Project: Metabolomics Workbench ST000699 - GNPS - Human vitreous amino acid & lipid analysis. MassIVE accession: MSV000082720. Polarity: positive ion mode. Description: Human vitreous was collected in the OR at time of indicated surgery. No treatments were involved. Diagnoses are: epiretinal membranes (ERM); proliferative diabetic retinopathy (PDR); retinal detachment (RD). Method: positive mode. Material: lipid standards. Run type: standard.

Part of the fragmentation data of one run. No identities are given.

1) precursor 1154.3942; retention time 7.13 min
m/z:
1154.390 830.809 785.580 784.632 784.584 763.628 763.591 763.560 762.590 602.497 574.512 264.269 184.073
rel. int.:
93 6 11 9 69 14 6 6 100 5 5 5 12

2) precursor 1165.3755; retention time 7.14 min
m/z:
1165.384 1148.141 1130.121 1025.977 784.583 613.596 612.596 611.592 610.585 554.531 553.525 552.524 535.524 534.521 516.520 59.063
rel. int.:
17 2 3 2 22 33 100 88 35 3 2 3 4 4 2 7

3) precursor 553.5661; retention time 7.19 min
m/z:
535.527 517.517 505.517 283.283 282.280 265.273 264.269 253.272 252.268
rel. int.:
100 17 5 10 10 66 62 6 7

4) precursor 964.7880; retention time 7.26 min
m/z:
964.793 574.514 413.267
rel. int.:
43 100 16

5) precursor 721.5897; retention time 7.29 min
m/z:
580.538 579.535
rel. int.:
100 10

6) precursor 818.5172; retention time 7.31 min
m/z:
818.524 776.510 758.502 715.460 488.246 463.216 445.204
rel. int.:
39 12 100 19 3 2 4

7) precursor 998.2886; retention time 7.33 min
m/z:
998.286 968.083 963.249 947.180 815.231 725.173 725.149 667.178 651.172 651.127 593.164 519.133 503.111 489.059 445.120 429.087 415.050 371.101 359.030 355.070 341.020 299.061 297.085 281.050 267.001 223.062 221.083
rel. int.:
100 1 11 1 1 1 1 1 1 1 1 3 6 1 14 15 1 19 1 20 4 1 1 4 2 1 1

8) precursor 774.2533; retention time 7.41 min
m/z:
774.250 667.158 519.142 503.103 445.120 429.089 415.046 371.101 359.031 355.070 341.017 299.060 297.082 285.008 281.051 267.001 223.064 221.090 207.033
rel. int.:
100 1 5 2 27 20 2 47 2 39 12 2 5 1 9 5 4 1 1

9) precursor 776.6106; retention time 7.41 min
m/z:
776.614 595.156 521.136 520.141 519.145 505.102 447.117 446.118 445.123 431.087 430.088 429.091 373.098 372.098 371.102 359.030 357.068 356.069 355.070 343.016 342.018 341.016 299.085 298.086 297.079 283.050 282.050 281.051 268.996 267.995 266.993 225.058 223.064 207.038 184.073 73.046
rel. int.:
100 6 7 4 3 3 38 14 23 24 10 16 59 37 55 5 42 29 53 12 8 20 6 5 10 6 5 16 5 3 13 5 6 4 19 4

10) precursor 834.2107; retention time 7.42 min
m/z:
834.219 817.199 727.166 711.123 579.139 563.064 503.087 447.091 445.122 429.081 415.029 371.101 357.067 355.069 353.944 341.018 299.059 297.082 281.053 266.996 265.026 223.064 207.031 73.048
rel. int.:
100 1 2 1 1 1 1 2 10 10 2 27 1 26 1 3 2 3 5 2 1 2 1 1

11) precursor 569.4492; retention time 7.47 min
m/z:
569.446 551.549 355.284 155.146
rel. int.:
100 20 16 8

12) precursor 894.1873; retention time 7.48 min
m/z:
894.184 877.155 861.128 859.150 845.099 787.106 771.077 757.026 683.007 668.953 608.985 594.936 549.021 534.969 475.003 460.949 415.038 400.984 355.073 281.053 221.084 147.065
rel. int.:
100 70 2 16 8 61 92 7 40 7 16 30 8 5 5 8 2 3 3 4 6 3

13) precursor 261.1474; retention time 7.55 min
m/z:
244.188 243.148 242.984 240.982 226.146 220.051 218.074 205.122 201.066 201.023 200.027 181.153 180.978 178.046 178.008 177.012 160.047 160.035 160.001 159.047 159.036 159.017 158.996 158.012 141.040 141.006 140.003 117.988 116.986 114.062 101.007 100.973 99.979 98.976 81.074 56.969
rel. int.:
4 6 4 3 3 7 3 3 8 13 2 3 4 4 6 6 4 14 21 2 5 8 12 4 5 15 20 2 4 3 5 3 24 100 4 2

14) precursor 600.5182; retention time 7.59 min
m/z:
600.513 467.422 439.378 413.267 411.346 383.317 355.287 327.256 155.143 127.112 109.106 102.127
rel. int.:
100 2 92 9 44 33 11 33 3 11 3 14

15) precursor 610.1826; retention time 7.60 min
m/z:
610.183 577.124 489.056 415.037 400.985 371.101 355.070 326.964 299.063 285.010 281.051 268.978 266.999 221.084 147.066 73.048
rel. int.:
100 3 3 6 8 3 66 2 2 2 13 1 10 12 2 2

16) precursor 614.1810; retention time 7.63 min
m/z:
614.179 597.176 581.132 581.113 493.049 419.029 418.045 417.026 404.978 403.989 375.091 373.097 359.068 358.064 357.068 356.070 355.069 330.963 327.970 301.065 287.006 285.049 284.048 283.045 282.049 281.047 270.994 269.996 268.998 266.998 223.081 222.081 221.082 149.067 147.065 73.047
rel. int.:
100 1 1 1 1 1 1 1 2 1 1 1 14 8 20 7 3 1 1 1 2 1 1 6 2 1 1 2 5 1 3 2 3 1 1 1

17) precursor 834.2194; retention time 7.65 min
m/z:
834.221 817.189 801.160 799.182 785.128 727.140 711.115 697.053 637.087 623.043 609.006 608.984 579.111 549.030 549.013 534.971 505.072 489.057 474.999 460.953 429.096 415.033 400.984 371.106 355.071 341.013 295.102 281.050 267.007 239.092 221.083 149.048 147.064
rel. int.:
100 97 2 15 9 36 51 12 2 38 4 12 4 5 5 38 2 7 6 10 2 9 15 2 11 5 3 7 3 3 15 3 6

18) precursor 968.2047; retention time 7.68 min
m/z:
968.202 951.169 933.175 933.142 861.129 845.096 757.025 683.002 668.957 623.035 609.014 608.986 594.939 563.073 549.018 534.969 400.983 371.100 355.068 221.087
rel. int.:
90 24 4 5 85 100 36 15 18 3 2 2 7 4 3 7 3 3 2 7

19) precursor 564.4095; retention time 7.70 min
m/z:
564.408 547.463 547.387 547.356 504.207 414.274 361.185 279.980 273.191 264.271 192.996 177.109 175.002 174.985 120.981 105.001 71.084 55.020
rel. int.:
40 8 100 18 7 8 94 3 8 3 10 2 4 3 4 4 3 2

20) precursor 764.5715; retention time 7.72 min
m/z:
764.565 579.534 102.129
rel. int.:
100 76 12

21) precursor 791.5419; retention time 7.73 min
m/z:
791.543 685.430 599.283 579.527 184.072 129.102 125.000 87.056
rel. int.:
100 89 6 6 59 40 3 12

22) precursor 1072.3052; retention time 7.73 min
m/z:
1072.304 1068.867 1037.332 1037.269 799.165 681.486 664.450 577.134 519.136 503.104 445.119 429.088 415.024 371.101 355.069 341.020 299.056 281.050 266.999 221.083
rel. int.:
100 1 1 9 1 1 1 1 2 4 10 9 1 13 13 3 1 3 1 1

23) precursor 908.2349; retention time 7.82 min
m/z:
908.237 891.213 873.211 801.161 785.130 727.139 697.062 623.039 608.987 563.072 549.023 534.972 489.058 475.002 445.119 429.091 415.043 400.988 371.101 355.070 341.018 295.102 281.052 266.998 221.084 147.066
rel. int.:
100 12 3 45 48 1 24 6 11 2 1 6 2 5 4 5 1 3 7 10 3 1 3 1 5 2

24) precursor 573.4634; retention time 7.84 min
m/z:
573.470 412.355 411.351 384.319 383.315 356.286 355.281 327.254 300.226 183.173 182.190 102.130 59.063
rel. int.:
100 22 8 41 23 14 4 3 1 1 2 1 15

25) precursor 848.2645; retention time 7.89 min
m/z:
848.271 716.690 716.225 667.162 593.171 593.148 519.135 517.164 503.139 503.118 445.121 429.086 415.042 371.099 359.036 355.069 341.017 299.063 297.083 285.014 281.050 268.984 267.003 223.062 221.079 207.029 149.046
rel. int.:
100 1 1 3 1 1 6 1 1 3 20 15 1 32 3 28 14 1 3 1 8 2 1 2 1 1 1

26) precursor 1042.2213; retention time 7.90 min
m/z:
1042.219 1025.196 1007.214 1007.143 993.202 935.146 919.256 919.114 919.057 916.182 861.119 845.095 831.054 830.995 757.049 757.015 742.984 742.958 668.970 668.937 623.056 608.998 594.933 549.018 534.975 355.086 221.078 147.065
rel. int.:
100 5 2 2 1 38 2 46 1 2 4 7 16 2 2 4 2 7 4 2 1 2 1 2 4 2 3 1

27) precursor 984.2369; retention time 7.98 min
m/z:
984.246 967.206 949.193 933.164 877.170 876.167 875.178 861.148 860.158 859.148 845.095 787.108 773.077 772.076 771.079 757.026 699.061 697.058 685.007 683.008 668.953 637.088 610.990 609.988 608.986 608.971 594.936 549.026 534.966 475.003 460.953 356.076 355.068 341.014 281.050 221.083
rel. int.:
100 7 17 14 54 3 1 32 3 5 11 16 7 2 20 6 4 2 3 11 6 1 2 2 3 2 5 3 3 3 2 2 3 2 2 6

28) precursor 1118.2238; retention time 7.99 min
m/z:
1118.222 1101.232 1101.172 1083.180 1067.148 1067.100 1058.082 1011.135 1009.169 995.121 993.129 979.085 923.073 921.110 921.080 905.063 891.011 831.056 816.992 802.935 771.076 757.025 742.972 728.934 728.899 683.004 668.969 608.985 594.943 549.018 534.966 489.056 221.084
rel. int.:
98 2 4 100 33 5 2 8 10 3 33 35 4 7 6 39 12 2 17 7 4 9 4 3 3 6 3 3 3 3 4 2 6

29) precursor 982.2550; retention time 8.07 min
m/z:
982.258 979.163 965.231 947.202 933.151 875.178 859.144 801.160 785.120 771.110 771.072 711.104 697.053 683.004 667.190 653.123 637.089 623.046 608.986 594.936 563.067 549.017 534.973 503.106 489.052 475.005 445.119 429.087 415.034 371.100 355.069 341.015 299.059 297.081 281.050 221.083
rel. int.:
100 1 4 2 2 46 41 8 13 3 10 1 6 4 2 4 8 1 7 3 3 2 2 1 1 4 4 2 2 4 6 2 1 2 3 7

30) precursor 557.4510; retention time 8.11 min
m/z:
557.450 540.429 522.455 515.006 496.987 496.953 414.257 413.294 413.264 332.920 236.021 59.063
rel. int.:
100 2 4 2 2 6 2 8 11 2 1 46

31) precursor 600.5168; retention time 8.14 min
m/z:
600.514 565.507 439.378 415.238 411.347 383.315 355.284 327.282 327.248 306.011 183.173 127.112 102.128 88.110
rel. int.:
75 2 100 8 31 36 14 7 41 3 4 3 26 3

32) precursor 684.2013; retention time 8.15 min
m/z:
684.200 682.004 651.144 489.054 475.002 445.119 429.089 415.035 400.984 359.028 355.070 341.018 324.987 299.061 295.102 285.009 281.051 266.999 225.042 221.084 207.032 149.044 147.065 73.049
rel. int.:
100 2 1 3 3 2 70 1 7 8 36 41 2 2 4 1 9 6 3 15 5 2 3 2

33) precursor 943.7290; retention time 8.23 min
m/z:
943.735 553.459 413.266
rel. int.:
39 29 100

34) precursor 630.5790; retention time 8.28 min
m/z:
469.426 469.408 468.408 441.375 440.387 415.300 413.357 412.352 411.349 385.320 384.320 383.307 356.275 348.328 133.086 102.133 100.113 89.062 83.088
rel. int.:
20 16 43 50 33 12 63 87 36 44 41 12 11 11 14 4 100 4 7

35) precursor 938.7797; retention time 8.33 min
m/z:
938.780 908.443 903.456 878.638 878.516 855.565 816.914 548.503 531.482 531.450 531.410 475.415 419.353 408.317 391.284 279.170 279.158 261.149 167.068 167.036 149.058 149.023
rel. int.:
44 2 5 2 2 2 2 53 7 2 7 36 24 5 100 2 6 5 4 6 3 13

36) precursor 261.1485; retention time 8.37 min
m/z:
220.057 220.016 219.917 201.060 201.027 200.063 200.032 178.045 177.014 177.006 160.037 159.999 159.972 159.033 159.015 159.000 141.039 141.006 140.003 113.073 99.978 98.976 54.987
rel. int.:
5 4 6 10 11 4 2 7 2 6 12 35 5 17 3 25 2 24 28 3 31 100 6

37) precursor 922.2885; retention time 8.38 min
m/z:
922.287 818.073 815.247 815.216 799.219 799.182 741.211 725.148 711.109 637.102 593.151 549.027 519.138 503.106 474.993 445.122 429.119 429.091 371.102 359.028 359.020 355.069 341.019 299.058 297.081 285.013 281.049 266.998 221.080
rel. int.:
100 1 2 5 2 2 2 1 1 1 1 1 5 3 1 17 1 10 29 1 1 21 8 1 2 1 5 3 1

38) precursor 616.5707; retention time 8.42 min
m/z:
581.542 581.517 579.524 343.304 342.308 341.298 329.296 328.292 315.281 314.274 109.106 102.138 102.128 88.114
rel. int.:
100 23 2 6 15 8 25 8 4 4 4 4 4 14

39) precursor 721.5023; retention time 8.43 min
m/z:
580.534 391.273 149.023 59.060
rel. int.:
100 18 4 27

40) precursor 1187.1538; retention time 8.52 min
m/z:
1187.152 1127.192 1127.071 1126.235 1125.105 1124.812 1098.999 1086.168 1083.195 1023.135 840.719 521.375 298.740 117.102 59.063
rel. int.:
100 1 1 1 1 1 1 1 1 1 1 1 1 1 3
